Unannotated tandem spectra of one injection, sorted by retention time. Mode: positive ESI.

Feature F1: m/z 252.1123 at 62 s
86.098 4
112.029 5
120.082 4
121.042 3
134.942 4
136.063 100
137.050 15
138.048 4
149.012 3
150.060 3
156.982 3
160.095 4
163.049 5
168.043 4
187.079 4
189.009 5
191.022 8
191.148 3
192.128 4
205.038 3
205.094 10
206.989 3
208.173 4
223.048 4
236.083 4
243.122 4
250.127 4
252.112 35

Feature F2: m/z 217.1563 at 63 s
84.959 10
98.977 12
101.023 8
112.986 9
125.988 18
130.084 11
131.055 7
132.098 13
137.099 8
149.014 10
166.011 8
173.132 17
173.974 9
175.053 9
192.125 8
192.983 13
193.041 13
193.145 15
194.126 13
195.019 10
195.136 9
198.077 16
200.104 9
200.131 8
201.134 18
202.142 38
211.016 18
217.157 100

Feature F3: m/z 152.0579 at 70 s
106.060 8
110.968 4
119.073 11
128.020 4
129.022 11
130.035 11
134.002 7
135.035 9
152.059 100

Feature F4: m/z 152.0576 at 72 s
86.883 13
89.060 12
134.959 7
135.029 7
135.065 8
146.030 7
152.058 100

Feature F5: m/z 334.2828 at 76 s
109.102 29
119.085 19
120.080 17
129.102 11
132.045 12
145.053 14
145.095 13
147.120 17
149.058 16
157.086 12
166.087 20
173.139 12
175.148 19
185.135 12
188.989 14
193.153 12
196.057 13
212.140 18
216.075 13
218.089 13
243.054 12
252.969 12
287.237 19
306.090 12
316.153 14
323.146 13
332.267 81
334.284 100

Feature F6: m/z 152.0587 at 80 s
91.052 8
97.031 10
110.036 10
130.088 10
132.961 10
135.030 17
147.109 9
152.056 100

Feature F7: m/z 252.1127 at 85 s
81.070 11
120.081 17
124.991 9
132.080 8
134.939 9
136.063 100
137.047 63
138.050 9
139.056 8
175.125 8
195.024 15
200.111 14
200.992 14
205.099 9
233.157 9
250.106 11
252.110 8

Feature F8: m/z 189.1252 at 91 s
84.045 9
86.097 36
101.108 5
109.102 3
115.079 4
123.128 3
128.991 6
129.104 3
130.084 4
132.105 100
133.107 6
142.088 5
142.126 5
143.120 83
144.119 8
147.115 5
153.053 3
159.116 4
171.117 20
174.083 5
174.109 3
182.016 4
186.042 4
189.127 98

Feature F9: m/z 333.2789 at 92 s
81.070 8
86.097 14
110.075 11
120.080 9
144.066 8
147.090 11
153.062 9
169.005 9
187.060 8
189.037 8
189.098 10
199.130 8
201.126 14
208.092 9
221.148 11
229.130 10
235.099 10
243.141 15
245.228 8
255.067 8
272.926 8
273.123 9
290.103 11
304.766 13
314.314 10
316.156 10
331.267 81
333.281 100

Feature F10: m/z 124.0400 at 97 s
80.047 5
113.961 4
124.041 100

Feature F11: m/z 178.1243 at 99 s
76.037 2
83.069 7
86.098 7
110.075 4
112.962 3
116.000 3
119.021 7
119.048 10
131.002 3
131.090 3
135.085 6
147.115 6
156.123 5
157.016 5
158.044 9
158.999 6
159.030 5
160.023 4
167.021 5
178.125 100

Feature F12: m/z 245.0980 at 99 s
86.099 12
96.043 8
102.037 21
110.022 9
115.054 13
117.055 8
127.054 19
128.054 21
129.097 11
130.083 14
132.104 9
143.115 17
144.106 12
157.092 11
176.059 10
181.087 9
183.013 10
183.119 9
199.073 9
212.132 10
213.068 10
221.980 12
226.044 10
226.156 16
228.040 11
228.134 8
235.073 18
245.095 100

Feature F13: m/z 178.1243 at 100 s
111.076 3
119.049 10
124.038 4
130.051 18
130.089 6
141.092 3
142.093 6
145.048 7
147.046 4
147.116 5
155.109 5
166.040 7
168.091 6
169.151 3
178.125 100

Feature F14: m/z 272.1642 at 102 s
84.078 14
126.050 15
127.090 22
128.081 17
130.087 15
136.062 21
137.063 19
152.046 14
155.082 39
156.073 22
161.140 18
173.092 27
173.119 21
175.122 18
176.051 15
177.091 15
179.072 21
185.129 21
191.092 16
193.097 15
196.107 15
201.062 16
215.141 21
225.098 16
252.063 21
254.115 24
259.002 15
272.164 100

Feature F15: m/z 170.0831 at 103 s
98.068 6
109.087 8
110.068 5
113.957 4
119.060 5
124.075 8
125.081 7
128.070 3
129.108 4
142.087 14
158.012 4
162.004 4
164.063 7
166.002 5
168.029 4
170.084 100

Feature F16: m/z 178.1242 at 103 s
81.065 7
86.093 4
97.062 5
104.054 4
110.071 4
111.075 5
119.050 21
120.057 4
129.037 4
129.103 4
130.048 6
133.035 8
134.076 5
134.998 4
135.106 5
135.950 4
141.090 7
147.116 4
150.063 11
150.101 5
154.041 7
155.029 5
156.077 7
156.099 6
159.116 7
167.020 6
173.111 4
178.125 100

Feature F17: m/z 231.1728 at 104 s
85.025 3
86.096 89
87.099 7
108.089 3
114.094 3
119.049 3
129.107 3
130.096 3
132.105 6
143.126 3
149.069 3
151.110 3
153.086 3
157.071 3
160.074 3
175.121 4
184.110 4
185.169 5
187.145 3
196.109 3
203.125 3
213.086 3
213.155 3
214.117 4
215.021 3
217.111 3
223.134 3
231.173 100

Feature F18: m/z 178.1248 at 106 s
76.022 6
86.089 6
91.058 5
95.085 6
110.075 5
113.988 9
120.053 5
125.961 5
134.118 14
141.033 6
141.090 11
142.050 8
142.094 7
145.077 3
148.991 4
149.016 12
150.065 11
163.063 9
167.043 8
169.093 9
171.078 9
178.125 100

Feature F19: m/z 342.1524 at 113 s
101.073 18
102.042 22
106.083 13
110.075 24
116.069 29
154.089 19
156.073 13
183.122 16
184.112 16
199.092 34
201.124 28
209.093 16
212.092 19
213.123 30
214.140 13
227.089 44
228.137 21
230.116 43
231.172 23
296.197 28
307.186 13
321.684 14
324.120 16
326.167 23
333.667 13
340.112 17
340.194 35
342.150 100

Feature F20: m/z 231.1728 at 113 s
86.096 67
87.101 4
116.071 3
117.075 2
118.088 3
131.117 1
132.105 6
184.101 1
185.167 3
186.171 3
187.146 2
212.093 3
213.104 1
213.167 3
229.160 2
231.173 100

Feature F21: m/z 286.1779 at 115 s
111.120 15
116.071 48
129.043 18
137.034 16
139.099 15
140.069 27
143.118 55
155.083 45
170.085 58
171.110 36
187.109 20
188.110 15
189.121 17
193.099 14
197.129 19
213.102 17
223.072 16
227.149 21
257.246 77
262.010 17
267.118 19
269.136 28
271.125 15
271.171 37
275.267 18
277.044 15
284.113 33
286.182 100

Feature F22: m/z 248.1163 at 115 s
121.104 5
129.102 4
130.063 8
132.053 5
149.101 6
150.089 4
158.059 9
160.079 6
167.053 6
175.080 5
178.000 4
191.117 5
201.126 4
202.073 7
205.005 4
206.149 5
211.102 6
212.027 4
212.129 6
217.093 5
229.109 4
230.106 8
230.141 5
230.153 5
231.098 5
237.055 4
240.119 6
248.118 100

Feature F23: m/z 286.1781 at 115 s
83.089 13
89.058 18
109.109 15
115.084 26
116.072 80
127.089 39
141.102 22
142.084 44
155.069 14
155.083 18
156.109 14
170.082 100
173.095 26
174.098 16
178.063 15
193.082 14
216.878 16
225.125 19
229.157 13
233.122 15
240.163 16
254.155 21
255.052 13
257.151 13
257.250 47
283.082 15
284.126 24
286.180 51

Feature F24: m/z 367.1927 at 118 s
84.082 22
86.094 10
114.953 10
130.089 17
156.079 10
170.974 13
178.131 12
186.089 10
187.114 10
188.076 15
193.120 12
202.085 13
204.122 10
205.113 11
217.087 11
229.132 11
240.100 12
251.103 10
251.140 10
283.083 12
289.185 12
304.151 10
324.183 13
326.662 14
358.191 13
365.133 13
365.173 11
367.194 100

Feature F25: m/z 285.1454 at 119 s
100.073 17
109.099 13
116.072 19
123.120 18
127.089 39
142.088 76
155.087 20
170.083 100
171.080 15
171.154 14
173.099 35
187.179 15
189.127 21
198.079 26
203.103 23
205.068 19
208.130 17
229.156 43
237.224 14
240.132 19
249.114 13
251.098 48
257.251 60
266.118 15
267.148 13
277.172 13
283.146 15
285.146 54

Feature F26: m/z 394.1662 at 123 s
110.071 6
116.071 3
136.076 3
140.072 2
151.110 3
156.080 13
162.105 2
246.081 12
249.160 4
250.123 4
250.195 4
253.200 3
268.205 9
270.225 3
279.144 2
291.145 2
296.197 6
314.210 100
315.210 17
316.212 3
392.149 5
392.187 8
394.167 17

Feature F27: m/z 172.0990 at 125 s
81.067 2
86.098 3
98.094 4
99.966 2
101.061 1
109.066 2
110.073 7
120.995 3
125.098 5
126.065 3
126.092 60
127.092 2
130.084 2
130.117 4
149.120 3
150.017 2
150.115 3
151.052 2
153.093 3
154.071 2
155.084 2
155.107 6
158.116 5
160.055 3
166.067 2
172.099 100

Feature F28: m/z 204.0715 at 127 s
82.064 4
84.083 7
98.094 5
110.059 7
111.043 4
120.082 5
123.079 12
126.058 4
132.011 4
132.084 8
133.035 11
139.077 9
141.093 7
147.081 4
149.112 4
151.075 16
166.098 5
167.076 10
168.041 4
169.088 9
185.084 4
187.097 38
188.074 10
188.099 12
194.121 5
195.127 7
198.132 4
204.071 100

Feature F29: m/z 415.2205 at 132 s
110.072 33
116.073 42
130.056 41
143.118 38
147.116 31
155.091 36
156.068 37
157.133 30
158.061 28
166.059 33
169.059 36
173.126 31
183.078 53
193.065 30
201.127 31
213.123 33
226.114 29
229.154 100
244.130 52
251.163 31
283.145 29
300.156 58
335.155 31
338.280 70
368.220 45
413.151 38
413.199 48
413.240 47

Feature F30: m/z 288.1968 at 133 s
85.038 19
99.048 20
115.079 18
116.072 100
117.058 17
129.102 35
130.084 17
137.064 31
143.119 62
147.822 16
154.123 21
171.112 50
173.131 34
191.108 15
209.052 15
223.142 16
232.032 15
233.111 18
234.126 24
244.169 20
251.105 20
251.138 36
253.147 21
269.146 43
271.174 21
286.177 18
286.208 36
288.199 71

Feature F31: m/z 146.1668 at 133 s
84.080 9
85.039 7
100.078 7
104.045 9
105.007 9
112.113 19
127.045 7
146.168 100

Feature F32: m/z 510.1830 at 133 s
135.119 5
146.028 53
146.170 4
147.032 4
165.115 4
175.119 5
186.061 15
204.073 13
221.096 4
221.136 4
223.108 6
238.112 5
245.181 7
262.172 6
281.097 5
289.180 24
290.183 5
291.200 4
327.220 5
368.222 5
381.706 4
410.197 11
429.195 5
492.168 16
492.217 5
508.167 6
508.246 8
510.183 100

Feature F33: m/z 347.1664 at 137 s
84.080 4
130.086 3
131.091 3
138.056 7
138.130 6
163.113 3
178.093 4
186.128 6
187.113 5
199.183 4
201.124 3
204.176 51
205.179 5
211.134 3
214.118 13
215.107 3
221.201 9
222.188 8
228.136 9
233.114 3
250.146 12
267.208 100
268.213 18
285.102 7
301.169 5
311.155 5
345.212 6
347.171 6

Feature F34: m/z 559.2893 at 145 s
86.096 9
101.073 10
116.072 9
130.067 11
157.078 35
158.063 15
175.088 32
213.130 8
215.135 17
226.119 39
227.106 24
230.114 9
242.151 9
243.152 24
244.132 19
265.167 9
270.122 8
270.164 15
288.173 70
289.183 11
298.153 17
316.165 20
444.226 40
445.233 9
494.273 9
541.271 9
557.327 9
559.292 100

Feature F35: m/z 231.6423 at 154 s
75.063 21
120.084 18
130.087 18
132.011 20
132.079 16
143.090 17
153.091 18
154.066 18
165.131 19
166.142 53
169.099 16
179.109 18
185.119 18
185.141 29
186.106 18
186.132 18
187.065 18
188.141 39
193.131 32
204.121 18
208.145 22
209.139 100
211.145 24
212.089 26
212.139 20
214.144 43
219.092 18
221.127 25

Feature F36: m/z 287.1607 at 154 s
85.038 26
97.031 30
114.067 22
127.080 13
136.958 15
146.058 19
155.062 13
155.083 20
157.138 24
163.115 16
171.115 13
201.135 23
206.139 18
209.098 15
209.120 24
225.119 14
227.149 30
235.135 14
244.176 24
248.166 14
250.139 13
251.136 22
253.064 16
254.189 18
257.248 29
258.255 21
269.150 21
287.160 100

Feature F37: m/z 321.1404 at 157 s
81.069 28
86.094 26
95.085 39
99.080 30
117.072 31
120.083 58
122.061 32
123.080 100
129.103 36
133.068 32
136.073 42
147.113 27
159.095 38
161.135 26
175.148 38
177.125 32
182.075 29
189.108 28
221.155 34
239.165 76
248.180 36
260.130 35
267.176 41
284.144 28
291.118 36
302.152 34
302.200 28
319.196 51

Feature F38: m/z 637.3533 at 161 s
86.062 3
116.069 6
181.104 3
183.116 3
183.149 3
209.136 2
211.111 22
212.115 3
213.125 6
217.122 38
218.129 3
244.167 3
248.113 2
290.148 2
296.199 2
314.114 2
314.173 100
315.177 14
324.191 12
356.710 2
374.176 3
419.223 2
421.252 4
427.254 4
431.145 2
620.326 4
635.341 21
637.357 27

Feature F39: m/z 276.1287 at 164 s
88.039 10
93.068 10
117.073 14
119.089 10
135.044 10
139.112 13
143.090 10
143.123 9
145.076 9
154.140 12
158.116 11
168.039 8
174.089 9
184.081 8
188.970 9
205.155 8
213.120 8
213.144 9
216.142 10
219.091 9
249.152 11
257.195 10
258.115 20
258.140 13
259.113 8
260.113 9
261.157 12
276.129 100

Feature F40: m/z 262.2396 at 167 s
81.034 4
83.048 4
94.071 4
95.084 3
107.046 4
117.070 3
141.130 5
145.101 7
149.093 7
155.049 5
171.088 3
173.096 3
175.110 4
177.108 3
181.127 4
185.117 3
187.078 3
191.108 3
200.186 4
203.132 5
204.136 4
205.097 3
217.166 4
227.125 11
245.140 31
246.147 7
254.121 4
262.240 100

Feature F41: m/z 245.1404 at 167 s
105.046 7
119.084 7
120.079 7
131.090 7
133.090 10
136.078 8
139.118 8
149.134 8
165.144 7
167.094 10
176.085 8
181.013 8
182.158 8
183.115 7
208.141 7
209.110 7
210.071 7
211.099 10
213.966 8
215.054 9
215.146 7
221.134 9
223.110 7
227.132 15
229.165 8
233.149 9
242.054 9
245.141 100

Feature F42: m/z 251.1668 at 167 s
81.069 25
86.096 15
91.055 10
94.076 11
107.084 10
110.073 23
112.020 12
113.061 10
119.051 12
120.079 21
123.080 13
123.125 13
131.083 11
132.080 10
132.105 10
139.110 11
151.087 12
157.108 10
160.124 16
206.158 10
210.114 11
222.115 10
232.019 13
233.121 13
234.202 15
235.135 14
238.129 13
251.168 100

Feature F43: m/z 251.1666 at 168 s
86.095 13
88.044 7
109.065 6
110.070 6
117.072 9
125.098 6
129.104 9
132.086 9
135.082 7
137.093 8
139.040 6
145.106 6
150.137 7
158.063 6
163.093 8
176.117 7
177.094 6
179.137 10
193.084 7
197.136 8
200.155 8
214.040 7
217.095 10
221.746 8
227.132 9
229.158 10
235.172 8
251.166 100

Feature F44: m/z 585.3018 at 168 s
116.073 8
127.086 8
130.067 6
155.084 25
156.085 12
173.088 8
175.087 21
187.105 5
191.089 5
205.092 5
205.162 8
213.126 43
214.131 10
243.153 9
245.143 17
270.150 38
276.172 6
283.199 5
288.177 26
289.175 6
351.188 5
393.216 5
492.770 5
506.249 5
565.212 6
567.285 13
583.243 5
585.302 100

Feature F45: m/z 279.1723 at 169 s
86.096 43
119.046 8
120.082 100
121.084 30
125.096 9
128.108 8
130.067 8
132.102 19
147.080 8
157.079 24
157.104 9
158.060 19
159.092 9
163.114 12
167.109 8
192.108 8
199.082 12
209.132 41
225.171 10
226.157 48
234.155 9
245.141 21
257.137 9
261.124 12
263.095 10
263.158 11
273.142 10
279.175 65

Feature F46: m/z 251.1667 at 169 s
91.058 11
95.057 10
99.079 9
105.069 8
116.073 8
118.087 11
119.085 9
120.084 10
130.083 9
131.090 11
132.098 9
133.069 11
133.086 8
147.061 14
147.114 8
151.119 8
179.107 9
193.128 9
197.119 9
218.124 11
223.158 9
227.150 9
229.040 12
233.118 19
240.079 15
244.091 8
246.140 9
251.166 100

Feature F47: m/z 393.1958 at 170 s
111.082 29
116.072 27
121.101 21
128.044 15
138.098 21
147.086 21
155.110 19
163.112 18
165.068 16
186.049 16
194.091 15
205.103 15
209.127 26
226.144 28
244.084 18
273.185 19
275.203 20
277.152 18
293.212 60
311.225 100
312.232 28
341.206 18
374.168 16
374.198 17
375.193 23
375.220 20
391.183 30
391.232 21

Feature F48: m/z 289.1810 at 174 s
93.070 7
117.073 13
121.060 12
129.068 8
130.096 7
133.064 13
144.068 8
147.081 21
147.120 9
148.093 9
149.096 17
159.081 9
161.099 20
163.111 12
166.087 8
167.096 8
215.120 7
221.122 12
235.137 7
237.149 7
244.141 12
252.164 11
253.148 7
270.173 7
272.180 8
273.184 9
282.119 9
289.183 100

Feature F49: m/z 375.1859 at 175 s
81.070 48
85.065 50
86.097 87
95.084 41
116.073 70
137.098 56
151.116 83
152.116 44
160.136 50
177.143 42
191.073 38
201.102 38
202.123 55
214.150 41
217.125 41
230.120 38
275.203 69
277.178 50
293.210 100
294.216 70
295.206 44
301.180 38
355.161 46
357.173 78
358.170 41
373.206 56
373.236 74
375.184 79

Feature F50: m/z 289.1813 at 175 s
86.095 9
91.016 6
93.071 7
107.049 10
117.067 7
119.086 10
121.065 10
121.100 9
123.080 7
133.066 9
133.101 6
147.083 14
149.096 7
159.084 6
159.121 6
163.114 7
179.106 7
187.100 6
189.131 6
200.178 6
235.134 13
244.144 15
252.165 8
253.164 6
270.181 7
271.156 6
287.166 7
289.183 100

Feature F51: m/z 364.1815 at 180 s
105.074 5
126.022 13
127.113 9
137.096 6
140.076 6
155.107 6
173.130 5
179.145 5
193.159 41
194.162 5
201.128 10
220.068 19
221.156 53
222.157 13
239.167 29
247.146 5
248.096 12
263.167 5
291.196 9
309.207 15
344.250 5
346.171 100
347.172 13
348.173 12
362.169 9
362.208 26
362.249 7
364.183 18

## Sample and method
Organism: Mus musculus
Instrument: maXis
Preparation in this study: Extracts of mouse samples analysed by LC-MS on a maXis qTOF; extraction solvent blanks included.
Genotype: Cd8a knockout
Model: MUP-uPA
Study: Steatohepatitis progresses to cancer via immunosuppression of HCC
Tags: HCC, NAFLD, NASH
